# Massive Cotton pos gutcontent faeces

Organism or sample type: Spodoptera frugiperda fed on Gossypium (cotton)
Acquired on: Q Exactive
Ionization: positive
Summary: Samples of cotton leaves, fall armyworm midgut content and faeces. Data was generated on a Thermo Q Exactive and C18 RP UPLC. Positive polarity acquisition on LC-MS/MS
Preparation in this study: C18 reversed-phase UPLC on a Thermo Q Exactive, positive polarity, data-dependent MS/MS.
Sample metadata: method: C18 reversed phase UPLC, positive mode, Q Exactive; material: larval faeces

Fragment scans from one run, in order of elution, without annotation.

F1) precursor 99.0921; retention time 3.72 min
56.966 | 4% / 58.066 | 2% / 60.045 | 3% / 71.050 | 3% / 72.045 | 4%
79.019 | 2% / 88.005 | 3% / 99.092 | 100%

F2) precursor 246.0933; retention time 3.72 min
118.035 | 3% / 128.020 | 38% / 141.051 | 3% / 146.030 | 100% / 159.062 | 10%
164.041 | 13% / 176.972 | 7% / 187.057 | 74% / 205.067 | 4%

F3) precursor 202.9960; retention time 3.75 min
84.960 | 100% / 97.992 | 10% / 102.971 | 9% / 116.002 | 8% / 133.975 | 11%
134.013 | 3% / 143.997 | 94% / 162.007 | 88% / 180.018 | 7%

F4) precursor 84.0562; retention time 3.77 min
55.076 | 5% / 56.050 | 6% / 67.984 | 5% / 70.918 | 4% / 84.056 | 100%

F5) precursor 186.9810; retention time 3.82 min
100.025 | 8% / 118.035 | 13% / 128.019 | 28% / 136.046 | 3% / 141.051 | 3%
146.030 | 100% / 159.062 | 9% / 164.040 | 16%

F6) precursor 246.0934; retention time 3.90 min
88.949 | 4% / 100.025 | 5% / 128.019 | 49% / 128.951 | 5% / 135.970 | 8%
146.030 | 100% / 159.062 | 8% / 164.040 | 11% / 176.972 | 32% / 181.975 | 7%
187.056 | 76% / 192.935 | 4% / 194.982 | 7% / 204.967 | 13% / 205.066 | 5%

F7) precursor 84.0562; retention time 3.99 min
52.986 | 4% / 56.050 | 8% / 73.933 | 4% / 84.056 | 100%

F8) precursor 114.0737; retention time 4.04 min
72.938 | 44% / 73.047 | 81% / 79.055 | 10% / 90.948 | 20% / 91.058 | 100%
96.081 | 5% / 98.012 | 4%

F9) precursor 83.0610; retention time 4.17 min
54.006 | 3% / 55.055 | 100% / 71.030 | 3% / 83.061 | 34%

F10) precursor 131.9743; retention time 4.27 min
55.935 | 21% / 59.972 | 16% / 72.045 | 14% / 73.047 | 16% / 86.097 | 32%
90.904 | 22% / 91.058 | 16% / 114.092 | 41% / 117.058 | 38% / 122.020 | 28%
130.065 | 46% / 131.975 | 100%

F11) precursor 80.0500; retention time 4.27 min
53.003 | 31% / 53.998 | 11% / 56.916 | 4% / 63.000 | 8% / 80.050 | 100%

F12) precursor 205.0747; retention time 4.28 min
74.953 | 5% / 84.960 | 100% / 90.948 | 6% / 102.971 | 9% / 118.943 | 20%
128.019 | 6% / 128.951 | 9% / 135.970 | 18% / 136.953 | 16% / 145.035 | 3%
146.030 | 18% / 163.020 | 4% / 163.028 | 11% / 164.040 | 4% / 176.972 | 8%
181.976 | 3% / 187.056 | 3% / 187.082 | 6%

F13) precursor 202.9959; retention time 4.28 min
84.960 | 100% / 97.992 | 7% / 102.971 | 10% / 116.002 | 5% / 133.975 | 32%
134.012 | 3% / 143.997 | 73% / 162.007 | 75% / 179.980 | 6% / 180.018 | 6%

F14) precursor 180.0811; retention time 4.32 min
59.061 | 4% / 84.960 | 89% / 97.992 | 7% / 101.950 | 5% / 102.971 | 9%
116.002 | 10% / 118.943 | 4% / 120.024 | 13% / 133.084 | 5% / 133.975 | 37%
136.953 | 3% / 138.034 | 100% / 140.030 | 4% / 143.997 | 64% / 151.985 | 3%
162.007 | 61%

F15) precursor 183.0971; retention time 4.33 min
72.938 | 10% / 80.993 | 8% / 97.969 | 15% / 99.004 | 100% / 113.964 | 84%
131.974 | 17% / 140.030 | 4% / 141.959 | 32% / 142.026 | 7% / 159.969 | 21%
181.056 | 5%

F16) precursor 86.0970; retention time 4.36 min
50.897 | 2% / 58.066 | 9% / 65.000 | 2% / 69.071 | 10% / 86.097 | 100%

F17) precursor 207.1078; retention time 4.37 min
68.983 | 8% / 83.086 | 3% / 84.960 | 8% / 86.993 | 52% / 88.953 | 11%
95.086 | 3% / 105.004 | 53% / 118.943 | 7% / 123.014 | 6% / 129.021 | 3%
129.040 | 10% / 137.968 | 11% / 143.001 | 5% / 147.031 | 20% / 147.050 | 100%
147.990 | 7% / 148.018 | 6% / 148.027 | 7% / 164.907 | 4% / 165.061 | 25%
166.000 | 6% / 166.028 | 5% / 178.987 | 4% / 179.061 | 9% / 189.079 | 4%
189.097 | 5%

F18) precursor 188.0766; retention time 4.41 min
86.993 | 10% / 100.025 | 12% / 105.004 | 12% / 110.009 | 6% / 118.035 | 20%
128.020 | 46% / 129.020 | 6% / 136.046 | 7% / 146.030 | 100% / 147.031 | 15%
147.050 | 14% / 164.040 | 16% / 165.061 | 4%

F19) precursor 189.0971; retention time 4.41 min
68.983 | 16% / 86.993 | 76% / 105.004 | 100% / 119.036 | 4% / 121.973 | 5%
123.014 | 14% / 129.020 | 8% / 129.040 | 4% / 130.017 | 8% / 146.030 | 5%
147.031 | 20% / 147.050 | 48% / 148.028 | 25% / 165.061 | 12% / 166.038 | 5%

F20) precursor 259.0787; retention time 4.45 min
139.963 | 7% / 156.975 | 17% / 174.985 | 100% / 181.056 | 13% / 199.997 | 30%
217.013 | 6% / 217.032 | 9% / 218.007 | 34% / 241.023 | 19%

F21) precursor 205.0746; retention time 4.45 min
74.953 | 3% / 84.960 | 100% / 90.948 | 4% / 102.971 | 11% / 118.943 | 19%
128.019 | 5% / 128.951 | 6% / 135.970 | 13% / 136.953 | 16% / 145.017 | 3%
145.035 | 4% / 146.030 | 11% / 163.028 | 15% / 176.972 | 8% / 181.976 | 3%
187.082 | 5%

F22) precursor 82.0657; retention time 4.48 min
53.003 | 100% / 53.944 | 5% / 53.998 | 16% / 67.990 | 11% / 78.009 | 7%
80.058 | 11% / 82.066 | 11%

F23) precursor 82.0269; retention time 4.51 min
53.003 | 100% / 53.998 | 22% / 67.990 | 13% / 80.058 | 12%

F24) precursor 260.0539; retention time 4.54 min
131.864 | 3% / 159.969 | 43% / 173.014 | 8% / 174.985 | 10% / 177.980 | 18%
181.986 | 5% / 199.997 | 78% / 200.996 | 3% / 201.021 | 6% / 201.993 | 3%
203.995 | 10% / 210.932 | 3% / 218.007 | 100% / 218.984 | 5% / 219.021 | 3%
219.032 | 11% / 244.803 | 3% / 260.054 | 5%

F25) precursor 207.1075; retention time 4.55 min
68.983 | 8% / 84.960 | 6% / 86.993 | 54% / 88.953 | 5% / 90.948 | 4%
105.004 | 62% / 108.857 | 3% / 123.015 | 5% / 129.020 | 5% / 129.040 | 9%
130.850 | 4% / 136.953 | 6% / 137.968 | 9% / 146.029 | 7% / 147.031 | 13%
147.050 | 100% / 147.989 | 5% / 148.027 | 5% / 164.908 | 6% / 165.034 | 6%
165.041 | 4% / 165.061 | 23% / 165.961 | 3% / 166.000 | 7% / 166.029 | 4%
179.060 | 5% / 189.079 | 7% / 189.164 | 4%

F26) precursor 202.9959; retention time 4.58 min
84.960 | 100% / 97.992 | 9% / 102.971 | 8% / 113.964 | 5% / 116.002 | 6%
133.975 | 42% / 135.990 | 3% / 143.997 | 67% / 151.986 | 3% / 161.970 | 3%
162.007 | 71% / 179.980 | 7% / 180.018 | 4%

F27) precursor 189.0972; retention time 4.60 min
68.983 | 13% / 86.993 | 75% / 105.004 | 100% / 120.032 | 3% / 121.973 | 4%
123.014 | 13% / 128.019 | 3% / 129.020 | 7% / 129.040 | 3% / 130.017 | 5%
146.030 | 5% / 147.031 | 14% / 147.050 | 46% / 148.028 | 22% / 165.061 | 13%

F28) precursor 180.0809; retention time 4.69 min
84.960 | 93% / 88.076 | 4% / 91.949 | 3% / 97.030 | 3% / 97.992 | 11%
102.971 | 10% / 115.964 | 4% / 116.002 | 8% / 116.972 | 4% / 117.980 | 8%
118.943 | 6% / 120.024 | 11% / 133.975 | 45% / 134.013 | 3% / 136.953 | 4%
138.034 | 100% / 140.030 | 4% / 143.997 | 70% / 151.986 | 4% / 162.007 | 71%

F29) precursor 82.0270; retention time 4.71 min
53.003 | 100% / 53.998 | 16% / 55.059 | 5% / 67.990 | 9% / 80.058 | 8%

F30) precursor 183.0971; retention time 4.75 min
56.943 | 4% / 72.938 | 11% / 80.993 | 10% / 90.948 | 4% / 97.969 | 19%
99.004 | 94% / 113.964 | 100% / 131.974 | 21% / 141.959 | 36% / 159.969 | 23%

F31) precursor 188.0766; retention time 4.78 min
86.993 | 16% / 100.025 | 8% / 105.004 | 19% / 110.009 | 7% / 113.964 | 6%
118.035 | 17% / 128.020 | 45% / 136.046 | 6% / 146.030 | 100% / 147.031 | 14%
147.050 | 21% / 164.040 | 18% / 165.061 | 6%

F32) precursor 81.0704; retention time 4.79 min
53.039 | 10% / 66.047 | 2% / 79.055 | 64% / 81.070 | 100%

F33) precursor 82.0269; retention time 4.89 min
53.003 | 100% / 53.998 | 23% / 67.990 | 14% / 80.058 | 13%

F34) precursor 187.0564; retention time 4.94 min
81.070 | 3% / 84.960 | 12% / 88.022 | 5% / 100.025 | 7% / 100.957 | 3%
101.965 | 4% / 105.004 | 6% / 113.964 | 3% / 116.952 | 23% / 117.960 | 13%
118.035 | 12% / 118.968 | 18% / 119.975 | 52% / 128.019 | 24% / 131.019 | 4%
134.962 | 7% / 141.983 | 6% / 145.035 | 12% / 145.954 | 7% / 146.030 | 100%
159.061 | 10% / 163.965 | 13% / 164.040 | 15% / 168.925 | 4% / 177.072 | 3%

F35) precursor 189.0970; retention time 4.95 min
68.983 | 14% / 84.960 | 3% / 86.993 | 82% / 87.994 | 4% / 105.004 | 100%
121.973 | 7% / 123.014 | 14% / 128.019 | 4% / 129.021 | 6% / 129.040 | 4%
130.017 | 7% / 146.030 | 3% / 147.031 | 18% / 147.050 | 45% / 148.027 | 16%
148.051 | 4% / 165.061 | 14% / 165.963 | 5%

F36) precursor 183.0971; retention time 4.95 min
56.943 | 4% / 72.938 | 13% / 80.993 | 8% / 90.948 | 4% / 97.969 | 20%
99.004 | 76% / 113.964 | 100% / 131.974 | 22% / 141.959 | 39% / 159.969 | 28%
164.970 | 5%

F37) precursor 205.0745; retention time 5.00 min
74.953 | 9% / 84.960 | 100% / 86.993 | 4% / 90.948 | 10% / 102.971 | 7%
105.004 | 9% / 118.943 | 35% / 128.020 | 4% / 128.951 | 12% / 135.970 | 22%
136.953 | 30% / 146.030 | 11% / 146.961 | 5% / 153.981 | 3% / 163.028 | 11%
176.972 | 17% / 181.975 | 4% / 186.965 | 7% / 187.082 | 22% / 194.982 | 6%

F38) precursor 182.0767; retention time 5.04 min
84.960 | 5% / 97.008 | 5% / 105.935 | 4% / 112.967 | 5% / 122.019 | 6%
135.946 | 3% / 135.970 | 11% / 140.030 | 100% / 140.962 | 4% / 163.940 | 12%

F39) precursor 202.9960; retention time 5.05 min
56.965 | 3% / 84.960 | 100% / 97.992 | 8% / 102.971 | 12% / 113.964 | 8%
116.002 | 5% / 116.947 | 3% / 117.980 | 4% / 118.943 | 8% / 131.975 | 3%
133.975 | 57% / 135.990 | 4% / 136.953 | 5% / 141.959 | 5% / 142.961 | 4%
143.997 | 64% / 151.985 | 7% / 156.991 | 3% / 159.969 | 4% / 161.969 | 4%
162.007 | 65% / 179.980 | 11% / 180.018 | 5% / 184.969 | 9%

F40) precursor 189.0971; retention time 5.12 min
68.983 | 14% / 86.993 | 63% / 105.004 | 100% / 119.036 | 4% / 120.965 | 5%
121.973 | 10% / 123.014 | 11% / 129.020 | 6% / 130.017 | 3% / 146.030 | 4%
147.031 | 13% / 147.050 | 38% / 148.028 | 14% / 148.051 | 4% / 165.042 | 4%
165.061 | 15% / 165.962 | 6%

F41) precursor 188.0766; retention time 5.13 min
68.983 | 7% / 72.938 | 3% / 86.993 | 35% / 100.025 | 15% / 105.004 | 31%
110.009 | 12% / 113.964 | 12% / 118.035 | 17% / 123.014 | 6% / 128.020 | 76%
129.020 | 5% / 131.974 | 4% / 136.046 | 10% / 146.030 | 100% / 147.031 | 15%
147.050 | 38% / 156.103 | 3% / 164.041 | 13% / 165.042 | 4% / 165.061 | 13%

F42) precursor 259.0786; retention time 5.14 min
86.965 | 3% / 115.940 | 4% / 133.950 | 5% / 139.963 | 8% / 141.089 | 4%
156.974 | 20% / 158.974 | 6% / 158.994 | 4% / 167.055 | 3% / 174.985 | 100%
176.981 | 4% / 181.057 | 8% / 187.039 | 3% / 189.139 | 3% / 199.997 | 14%
217.012 | 10% / 217.032 | 10% / 218.007 | 9% / 241.023 | 5%

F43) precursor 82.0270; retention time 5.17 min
53.003 | 100% / 53.998 | 18% / 54.011 | 6% / 67.990 | 10% / 80.058 | 6%

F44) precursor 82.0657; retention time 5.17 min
53.003 | 100% / 53.998 | 20% / 67.990 | 10% / 68.897 | 4% / 71.030 | 8%
82.066 | 20%

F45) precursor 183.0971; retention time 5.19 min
56.943 | 3% / 72.938 | 11% / 80.993 | 5% / 90.948 | 4% / 97.969 | 19%
99.004 | 46% / 113.964 | 100% / 131.974 | 21% / 141.959 | 38% / 159.969 | 30%

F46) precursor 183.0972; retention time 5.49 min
56.943 | 4% / 72.938 | 11% / 90.948 | 4% / 97.969 | 19% / 99.004 | 24%
113.964 | 100% / 131.975 | 21% / 141.959 | 35% / 159.969 | 26%

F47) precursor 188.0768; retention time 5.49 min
68.983 | 9% / 72.938 | 5% / 82.014 | 5% / 86.993 | 36% / 97.969 | 7%
100.025 | 16% / 105.004 | 43% / 110.009 | 19% / 113.964 | 39% / 118.035 | 10%
118.960 | 5% / 119.976 | 5% / 120.866 | 4% / 120.976 | 7% / 123.014 | 7%
128.020 | 82% / 129.040 | 5% / 131.975 | 9% / 135.946 | 5% / 136.046 | 7%
141.958 | 8% / 146.030 | 100% / 147.031 | 16% / 147.050 | 54% / 149.882 | 5%
159.969 | 9% / 164.040 | 16% / 165.060 | 7%

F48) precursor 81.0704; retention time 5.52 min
50.925 | 4% / 53.039 | 10% / 59.037 | 4% / 79.055 | 53% / 81.071 | 100%

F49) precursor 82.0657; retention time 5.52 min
52.069 | 5% / 53.003 | 100% / 53.998 | 20% / 56.043 | 6% / 66.957 | 5%
67.990 | 9% / 71.030 | 6% / 82.066 | 19%

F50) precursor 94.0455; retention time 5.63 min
62.025 | 38% / 71.030 | 100% / 80.035 | 5%

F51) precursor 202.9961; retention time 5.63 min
56.035 | 4% / 56.966 | 3% / 67.072 | 4% / 72.938 | 5% / 84.960 | 99%
97.992 | 7% / 101.042 | 4% / 102.971 | 11% / 113.964 | 7% / 115.965 | 4%
117.980 | 13% / 128.951 | 7% / 133.975 | 100% / 135.991 | 7% / 142.962 | 5%
143.997 | 59% / 148.977 | 6% / 151.985 | 15% / 156.991 | 4% / 159.969 | 5%
161.970 | 17% / 162.007 | 56% / 179.980 | 19% / 184.970 | 16%
